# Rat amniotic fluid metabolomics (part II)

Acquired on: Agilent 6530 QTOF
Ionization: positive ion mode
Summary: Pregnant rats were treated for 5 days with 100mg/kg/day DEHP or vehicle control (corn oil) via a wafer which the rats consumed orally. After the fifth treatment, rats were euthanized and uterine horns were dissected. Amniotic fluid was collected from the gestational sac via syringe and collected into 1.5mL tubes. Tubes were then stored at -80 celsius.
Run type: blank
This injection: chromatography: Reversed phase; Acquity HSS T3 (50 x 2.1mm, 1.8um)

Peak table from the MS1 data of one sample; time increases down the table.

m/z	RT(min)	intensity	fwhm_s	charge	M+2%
220.100	2.91	3.8e3	7	-	-
253.980	2.98	7.3e3	5	1	9
282.120	2.98	4.4e3	3	1	-
423.720	3.02	5.3e3	4	2	-
116.027	3.03	5.5e3	8	-	-
325.117	3.04	4.1e3	6	1	-
171.063	3.08	7.1e3	6	-	-
182.985	3.08	5.5e3	157	-	-
141.959	3.13	2.0e4	157	-	-
142.966	3.13	4.2e3	58	-	-
146.117	3.15	7.9e3	6	1	-
284.822	3.16	3.9e3	5	3	-
235.082	3.21	4.2e3	16	-	-
166.084	3.23	9.8e3	8	1	-
237.158	3.25	5.9e3	7	2	-
426.407	3.25	5.0e3	7	-	-
426.208	3.25	3.7e3	8	-	-
220.119	3.27	1.1e4	10	1	-
242.100	3.27	7.0e3	5	1	-
134.060	3.28	4.4e3	6	-	-
292.991	3.28	7.2e3	6	-	-
219.054	3.40	7.7e3	5	1	9
59.050	3.41	4.5e3	5	-	-
435.696	3.42	9.0e3	5	2	-
280.130	3.43	9.0e3	8	1	-
146.118	3.43	1.6e4	5	1	-
110.012	3.43	8.2e3	10	-	-
267.171	3.44	8.0e3	8	1	-
80.948	3.44	7.1e3	5	-	-
100.112	3.44	5.5e3	5	-	-
629.268	3.45	2.3e4	6	1	10
261.014	3.45	2.2e4	5	1	31
130.527	3.45	1.5e4	7	-	-
151.040	3.45	1.4e4	7	2	-
315.139	3.45	1.1e4	8	2	-
265.025	3.45	6.3e3	7	-	-
271.042	3.45	4.6e3	7	-	-
343.100	3.46	7.9e3	6	1	-
163.037	3.46	5.3e3	7	1	-
200.047	3.46	5.0e3	6	2	-
438.046	3.46	4.3e3	4	-	-
169.045	3.47	7.4e3	6	-	-
337.101	3.47	4.8e3	5	-	-
198.046	3.48	3.9e3	10	-	-
61.008	3.48	1.3e4	10	-	-
253.152	3.51	4.1e3	5	-	-
595.282	3.54	2.4e4	5	1	8
217.104	3.54	1.6e4	8	1	-
573.300	3.55	1.1e4	4	1	6
197.127	3.55	4.1e3	5	1	-
132.082	3.56	1.4e4	6	-	-
289.050	3.56	1.1e4	7	1	29
413.178	3.56	9.1e3	6	1	-
431.169	3.56	8.4e3	7	1	69
161.086	3.56	7.0e3	6	-	-
447.135	3.56	5.7e3	6	1	59
223.107	3.56	5.3e3	8	-	-
118.072	3.56	4.6e3	4	-	-
160.091	3.56	4.0e3	8	-	-
159.091	3.57	2.4e4	7	-	-
146.060	3.57	2.1e4	6	-	-
144.079	3.57	9.8e3	7	-	-
243.053	3.57	9.7e3	9	-	-
147.059	3.57	7.9e3	7	1	-
130.065	3.57	6.8e3	7	-	-
170.060	3.57	4.1e3	6	-	-
651.223	3.58	7.3e3	6	1	99
143.071	3.58	5.2e3	7	-	-
145.079	3.58	3.8e3	6	-	-
133.079	3.58	5.3e3	7	-	-
245.052	3.58	3.6e3	7	-	-
312.131	3.63	5.0e3	8	-	-
334.113	3.63	6.5e3	5	1	-
264.629	3.70	1.1e4	7	2	-
166.122	3.70	6.0e3	5	-	-
337.106	3.70	5.1e3	17	-	-
139.073	3.71	1.6e4	5	-	-
215.096	3.75	1.2e4	4	-	-
219.055	3.76	1.8e4	6	-	-
107.542	3.76	6.2e3	5	-	-
87.028	3.76	3.9e3	4	-	-
59.050	3.77	1.1e4	5	1	-
131.524	3.81	3.6e3	5	-	-
158.004	3.83	5.9e3	98	-	-
399.236	3.86	2.7e4	7	1	4
242.102	3.86	1.2e4	4	1	-
352.180	3.88	1.2e4	4	2	-
185.128	3.88	2.4e4	6	1	3
219.055	3.88	8.0e3	6	-	-
276.137	3.89	8.0e3	5	-	-
297.157	3.95	4.5e3	5	2	-
255.146	4.03	3.6e3	3	3	-
261.149	4.04	1.6e4	4	3	-
391.220	4.04	1.4e4	4	2	-
197.069	4.04	4.4e3	7	-	-
320.173	4.04	4.2e3	6	3	-
160.133	4.06	1.6e4	5	1	-
244.155	4.06	6.8e3	7	-	-
181.081	4.06	5.6e3	5	-	-
188.071	4.09	1.2e4	6	1	-
